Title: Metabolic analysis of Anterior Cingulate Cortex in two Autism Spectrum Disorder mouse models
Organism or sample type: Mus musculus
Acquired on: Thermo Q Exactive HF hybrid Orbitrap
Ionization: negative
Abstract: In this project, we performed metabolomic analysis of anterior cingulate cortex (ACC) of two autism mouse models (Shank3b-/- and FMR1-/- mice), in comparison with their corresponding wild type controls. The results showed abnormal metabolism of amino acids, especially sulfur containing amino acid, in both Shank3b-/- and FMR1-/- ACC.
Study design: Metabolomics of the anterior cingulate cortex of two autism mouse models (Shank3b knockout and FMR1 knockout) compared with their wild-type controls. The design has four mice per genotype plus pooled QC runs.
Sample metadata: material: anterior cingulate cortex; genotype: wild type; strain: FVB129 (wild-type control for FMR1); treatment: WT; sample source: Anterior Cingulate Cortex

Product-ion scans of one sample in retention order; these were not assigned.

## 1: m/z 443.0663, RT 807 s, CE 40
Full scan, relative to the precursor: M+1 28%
66.3482 87
74.1362 73
101.1335 84
254.0052 86
318.0749 100

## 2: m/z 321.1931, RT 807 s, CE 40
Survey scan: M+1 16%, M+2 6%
74.9909 3
76.9703 43
93.0014 2
94.9809 8
134.9948 4
136.9738 3
149.0105 2
150.9893 8
152.9687 3
161.0102 1
285.1720 1
287.1511 7
303.1822 42
304.1848 2
305.1609 7
321.1928 100

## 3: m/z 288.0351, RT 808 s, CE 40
52.2769 11
69.4745 8
77.9139 9
89.8242 8
114.1767 11
123.6964 9
135.2414 9
177.7646 8
222.1732 8
288.0353 100

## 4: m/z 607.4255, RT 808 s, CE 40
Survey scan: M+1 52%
59.0141 95
318.1786 62
419.7849 52
547.4024 100

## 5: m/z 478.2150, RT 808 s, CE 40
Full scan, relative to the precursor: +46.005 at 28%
129.9008 42
172.9859 38
220.8599 33
323.9958 38
360.8881 40
478.2165 100

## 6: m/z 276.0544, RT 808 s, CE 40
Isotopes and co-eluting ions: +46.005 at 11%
130.0178 74
131.0140 100
142.9258 12
143.9263 13
144.0334 27
145.0296 34
178.8754 8
232.0477 33
258.0435 12
276.0526 38

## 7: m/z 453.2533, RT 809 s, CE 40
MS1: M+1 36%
120.1235 85
171.8413 100
215.9633 80
329.0512 82

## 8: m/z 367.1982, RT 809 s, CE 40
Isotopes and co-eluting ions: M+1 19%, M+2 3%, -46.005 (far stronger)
80.9656 100
80.9703 17
142.9255 20
182.9323 15
183.2189 15
208.9578 20
241.1995 38
285.1893 34
302.2885 40
357.8968 17

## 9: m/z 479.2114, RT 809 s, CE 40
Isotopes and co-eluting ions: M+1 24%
142.6510 40
203.1063 48
321.1114 43
479.2112 100

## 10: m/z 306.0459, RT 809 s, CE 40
101.1394 7
130.0176 22
131.0139 27
174.0243 98
175.0210 96
244.0273 10
262.0380 16
263.1313 9
288.0348 100
289.0334 11
302.2884 14
306.0447 31

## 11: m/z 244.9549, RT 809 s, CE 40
141.9281 2
142.9254 100
143.9252 8
244.9553 50

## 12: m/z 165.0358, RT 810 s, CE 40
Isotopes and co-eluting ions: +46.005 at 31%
73.0744 21
109.9727 21
118.9250 25
121.9142 22
145.0297 100

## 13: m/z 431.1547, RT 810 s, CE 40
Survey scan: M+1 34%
53.9816 38
73.0733 33
116.9291 73
142.9253 83
160.9364 100
431.1542 51

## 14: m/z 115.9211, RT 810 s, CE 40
99.9261 41
100.9262 1
115.9210 100

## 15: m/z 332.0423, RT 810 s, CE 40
142.9257 100
288.0372 31
314.0329 71
332.0436 88

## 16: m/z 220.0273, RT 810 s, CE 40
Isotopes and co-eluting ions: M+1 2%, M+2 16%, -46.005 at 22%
51.0471 1
86.0103 2
87.0065 2
88.0060 5
89.0027 8
116.9285 2
117.9288 1
142.9252 1
143.9258 3
176.0198 2
202.0171 3
202.8509 3
220.0272 100

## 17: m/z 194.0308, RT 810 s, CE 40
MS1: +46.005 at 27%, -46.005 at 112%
59.0141 100
127.7674 48
130.0178 51
176.3085 43

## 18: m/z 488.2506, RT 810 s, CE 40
62.0065 85
115.8520 87
242.0420 93
488.2467 100

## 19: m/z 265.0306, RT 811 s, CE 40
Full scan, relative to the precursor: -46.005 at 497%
101.1389 5
131.0138 19
132.0141 5
133.0095 100
142.9254 7
148.8233 5
221.0239 26
247.0190 8
265.0326 34

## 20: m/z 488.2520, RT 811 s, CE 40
75.0546 32
113.1206 35
130.0171 44
151.9267 33
302.2784 53
309.1530 46
488.2519 100

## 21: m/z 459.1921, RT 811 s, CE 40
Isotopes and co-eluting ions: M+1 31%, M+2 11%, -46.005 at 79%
80.9525 17
84.8969 16
101.0267 15
154.9475 100
180.9717 17
399.1717 17

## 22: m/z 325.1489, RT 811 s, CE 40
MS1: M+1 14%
176.1306 7
261.1865 17
283.8680 8
302.2754 22
302.3154 11
307.1417 26
325.1475 100

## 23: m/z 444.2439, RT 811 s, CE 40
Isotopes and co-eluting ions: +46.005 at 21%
52.0137 21
82.8803 20
101.1378 30
118.9950 23
302.2783 43
302.3127 25
444.2408 100

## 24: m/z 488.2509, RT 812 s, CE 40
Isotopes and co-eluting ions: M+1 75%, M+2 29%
70.2074 70
88.5156 80
109.8103 58
131.0141 100
135.1716 56
142.6021 71
488.2571 85

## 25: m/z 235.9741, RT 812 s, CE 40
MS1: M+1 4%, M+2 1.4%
59.0140 100
60.0173 2
191.9846 8
208.9515 3
235.9741 5

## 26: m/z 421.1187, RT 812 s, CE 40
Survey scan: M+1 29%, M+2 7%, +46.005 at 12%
156.1231 8
172.8861 9
201.7633 9
233.9110 11
234.9192 12
237.8708 21
251.9226 28
279.8238 10
403.1041 10
407.0266 9
421.1178 100

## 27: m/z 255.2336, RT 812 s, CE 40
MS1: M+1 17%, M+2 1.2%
255.1696 1
255.2336 100
255.3135 1

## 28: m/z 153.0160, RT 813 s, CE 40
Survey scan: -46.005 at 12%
68.9006 5
113.1143 5
133.0098 100
134.0409 6
153.0170 24

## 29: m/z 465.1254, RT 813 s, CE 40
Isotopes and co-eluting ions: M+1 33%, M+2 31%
73.0532 25
116.9290 51
293.7923 26
421.1198 72
465.1232 100

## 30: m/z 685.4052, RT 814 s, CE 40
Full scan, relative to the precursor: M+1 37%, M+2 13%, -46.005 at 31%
185.7863 54
214.2344 48
225.9354 50
253.0033 48
381.1571 100
405.8645 48

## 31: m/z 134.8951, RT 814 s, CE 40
99.9260 6
134.8950 100

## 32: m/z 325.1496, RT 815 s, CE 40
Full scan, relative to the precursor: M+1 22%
115.8423 23
149.0391 18
151.1032 18
307.1356 100
325.1487 81

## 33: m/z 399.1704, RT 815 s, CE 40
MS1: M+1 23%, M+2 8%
154.9478 100
172.9582 8
381.1600 3
383.1390 2
399.1700 11

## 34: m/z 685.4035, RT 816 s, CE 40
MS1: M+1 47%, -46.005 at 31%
55.5779 50
60.7934 42
79.2941 40
381.1606 100
527.8955 56

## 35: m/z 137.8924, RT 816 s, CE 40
101.0754 17
101.1421 17
137.8923 100

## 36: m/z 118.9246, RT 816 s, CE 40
91.0380 1
95.8998 1
99.9260 1
101.9243 3
101.9308 1
118.9246 100

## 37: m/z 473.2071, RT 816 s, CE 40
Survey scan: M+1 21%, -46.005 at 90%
51.9303 45
103.0037 55
155.8368 50
208.1147 54
265.1663 50
277.1832 54
302.2925 100

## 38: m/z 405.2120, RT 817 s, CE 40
58.9790 59
80.9522 72
374.3279 73
387.0156 84
398.9753 92
405.2064 100

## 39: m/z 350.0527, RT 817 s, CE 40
81.4414 81
98.1474 70
106.6336 82
121.3780 77
209.4855 85
218.0321 100
219.0262 89
302.3033 96

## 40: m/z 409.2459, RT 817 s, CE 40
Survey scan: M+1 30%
59.0140 100
172.9642 43
261.9035 42
337.7097 38

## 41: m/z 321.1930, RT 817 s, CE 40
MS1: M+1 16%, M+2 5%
74.9910 4
76.9703 45
93.0015 2
94.9809 8
134.9943 4
136.9734 3
149.0099 2
150.9893 8
152.9687 3
161.0102 1
287.1510 7
303.1823 40
304.1847 2
305.1612 7
321.1927 100

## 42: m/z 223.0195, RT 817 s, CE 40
70.9100 56
89.0024 100
142.8466 65
159.0238 63

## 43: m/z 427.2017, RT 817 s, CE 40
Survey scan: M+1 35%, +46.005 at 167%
72.9455 16
129.9032 17
168.9638 43
178.1377 15
182.9786 100
427.1999 40

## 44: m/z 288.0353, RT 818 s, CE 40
171.1691 11
172.9565 10
222.9790 11
265.0686 14
288.0364 100

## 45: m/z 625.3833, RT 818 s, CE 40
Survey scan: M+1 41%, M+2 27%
98.0869 11
104.0097 11
233.7723 11
256.0031 12
347.8116 12
363.1494 31
381.1599 100
527.4962 13
625.3792 21

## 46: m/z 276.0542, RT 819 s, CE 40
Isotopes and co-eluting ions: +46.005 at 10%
115.1226 14
130.0175 87
131.0140 100
132.0138 11
142.9255 14
144.0332 51
145.0302 40
225.9474 11
232.0478 26
233.0454 14
261.8609 16
276.0547 73

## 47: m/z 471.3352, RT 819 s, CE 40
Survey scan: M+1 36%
126.1626 6
133.9715 7
175.1657 8
202.0771 8
208.9769 15
210.9566 10
226.9865 21
236.1282 7
274.8082 6
282.2232 100
302.3087 7
363.1487 10
381.1611 19
454.3698 8
471.3349 53

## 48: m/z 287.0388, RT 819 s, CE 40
59.0139 42
142.9254 28
149.1178 18
287.0385 100

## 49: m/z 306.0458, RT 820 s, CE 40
67.0498 7
130.0180 19
131.0142 22
174.0246 97
175.0206 86
178.9341 7
191.1175 6
191.8999 7
195.8208 7
244.0298 10
262.0421 12
288.0355 100
306.0442 34

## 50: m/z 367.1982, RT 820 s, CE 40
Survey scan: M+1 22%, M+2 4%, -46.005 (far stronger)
79.9140 34
115.9213 50
116.9293 100
118.9272 54
138.1281 37
190.8231 33
324.8227 40

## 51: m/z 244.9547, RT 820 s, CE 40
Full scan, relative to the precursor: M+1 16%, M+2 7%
141.9290 2
142.9253 100
143.9257 8
244.9551 46
